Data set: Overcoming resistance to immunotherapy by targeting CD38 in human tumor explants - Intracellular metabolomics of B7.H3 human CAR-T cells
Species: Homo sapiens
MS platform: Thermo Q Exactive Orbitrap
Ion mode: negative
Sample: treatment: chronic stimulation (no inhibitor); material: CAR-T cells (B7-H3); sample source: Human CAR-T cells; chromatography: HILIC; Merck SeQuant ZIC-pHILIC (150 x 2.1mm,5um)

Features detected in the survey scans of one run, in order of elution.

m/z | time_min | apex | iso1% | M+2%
135.031 | 4.10 | 4.4e5 | - | -
167.057 | 4.10 | 4.4e5 | - | -
158.047 | 4.10 | 4.3e5 | - | -
82.030 | 4.10 | 4.2e5 | - | -
241.084 | 4.10 | 4.2e5 | - | -
199.073 | 4.10 | 4.1e5 | - | -
174.067 | 4.10 | 4.0e5 | - | -
158.036 | 4.10 | 3.9e5 | - | -
255.099 | 4.10 | 3.9e5 | - | -
190.062 | 4.10 | 3.8e5 | - | -
189.041 | 4.10 | 3.7e5 | - | -
176.083 | 4.10 | 3.6e5 | - | -
213.089 | 4.10 | 3.6e5 | - | -
196.062 | 4.10 | 3.5e5 | - | -
139.015 | 4.10 | 3.5e5 | - | -
199.062 | 4.10 | 3.4e5 | - | -
129.030 | 4.10 | 3.4e5 | - | -
116.025 | 4.10 | 3.3e5 | - | -
88.004 | 4.10 | 3.0e5 | - | -
208.072 | 4.10 | 3.0e5 | - | -
185.083 | 4.10 | 2.9e5 | - | -
219.052 | 4.10 | 2.9e5 | - | -
88.988 | 4.10 | 2.9e5 | - | -
226.073 | 4.10 | 2.9e5 | - | -
116.035 | 4.10 | 2.8e5 | - | -
249.062 | 4.10 | 2.6e5 | - | -
285.110 | 4.10 | 2.5e5 | - | -
174.042 | 4.10 | 2.5e5 | - | -
114.056 | 4.10 | 2.5e5 | - | -
216.052 | 4.10 | 2.4e5 | - | -
152.083 | 4.10 | 2.3e5 | - | -
257.078 | 4.10 | 2.3e5 | - | -
283.093 | 4.10 | 2.3e5 | - | -
93.046 | 4.10 | 2.2e5 | - | -
193.037 | 4.10 | 2.2e5 | - | -
246.062 | 4.10 | 1.9e5 | - | -
281.077 | 4.10 | 1.8e5 | - | -
349.004 | 4.12 | 1.7e5 | - | -
486.136 | 4.14 | 6.7e5 | 23 | -
115.040 | 4.14 | 6.4e5 | - | -
246.033 | 4.14 | 2.5e5 | - | -
413.084 | 4.14 | 2.3e5 | - | -
532.141 | 4.15 | 3.7e5 | - | -
267.062 | 4.15 | 3.1e5 | - | -
429.027 | 4.17 | 4.2e5 | - | -
655.127 | 4.17 | 2.8e5 | - | -
533.113 | 4.17 | 2.2e5 | - | -
136.999 | 4.17 | 1.9e5 | - | -
257.066 | 4.17 | 1.9e5 | - | -
251.064 | 4.17 | 1.8e5 | - | -
198.040 | 4.19 | 5.1e5 | - | -
395.063 | 4.19 | 2.0e5 | - | -
122.048 | 4.19 | 1.7e5 | - | -
96.977 | 4.21 | 8.0e5 | - | -
136.059 | 4.21 | 6.5e5 | - | -
217.023 | 4.21 | 1.8e5 | - | -
247.033 | 4.23 | 5.4e5 | - | -
399.057 | 4.23 | 4.1e5 | - | -
275.040 | 4.23 | 3.4e5 | - | -
277.044 | 4.23 | 1.8e5 | - | -
443.111 | 4.25 | 4.8e5 | - | -
409.079 | 4.25 | 2.2e5 | - | -
361.007 | 4.25 | 1.8e5 | - | -
507.116 | 4.25 | 1.7e5 | - | -
171.067 | 4.27 | 1.8e6 | - | -
121.052 | 4.27 | 1.7e6 | - | -
367.105 | 4.27 | 1.5e6 | 12 | -
163.062 | 4.27 | 1.3e6 | - | -
118.041 | 4.27 | 1.2e6 | - | -
148.051 | 4.27 | 1.1e6 | - | -
366.121 | 4.27 | 1.1e6 | - | -
133.052 | 4.27 | 1.1e6 | - | -
157.052 | 4.27 | 1.0e6 | - | -
159.067 | 4.27 | 1.0e6 | - | -
130.041 | 4.27 | 9.6e5 | - | -
175.062 | 4.27 | 8.1e5 | - | -
147.067 | 4.27 | 7.4e5 | - | -
186.078 | 4.27 | 7.0e5 | - | -
189.078 | 4.27 | 6.3e5 | - | -
150.067 | 4.27 | 5.7e5 | - | -
198.078 | 4.27 | 5.6e5 | - | -
216.089 | 4.27 | 5.1e5 | - | -
162.067 | 4.27 | 5.1e5 | - | -
172.062 | 4.27 | 5.0e5 | - | -
144.056 | 4.27 | 4.9e5 | - | -
232.924 | 4.27 | 4.8e5 | - | -
160.051 | 4.27 | 4.5e5 | - | -
210.078 | 4.27 | 4.4e5 | - | -
366.109 | 4.27 | 3.4e5 | - | -
237.089 | 4.27 | 3.3e5 | - | -
174.067 | 4.27 | 3.2e5 | - | -
365.125 | 4.27 | 2.8e5 | - | -
266.115 | 4.27 | 2.6e5 | - | -
155.082 | 4.27 | 2.5e5 | - | -
365.137 | 4.27 | 2.4e5 | - | -
267.099 | 4.27 | 2.0e5 | - | -
379.068 | 4.27 | 1.9e5 | - | -
284.125 | 4.27 | 1.8e5 | - | -
134.061 | 4.27 | 1.8e5 | - | -
173.026 | 4.27 | 1.8e5 | - | -
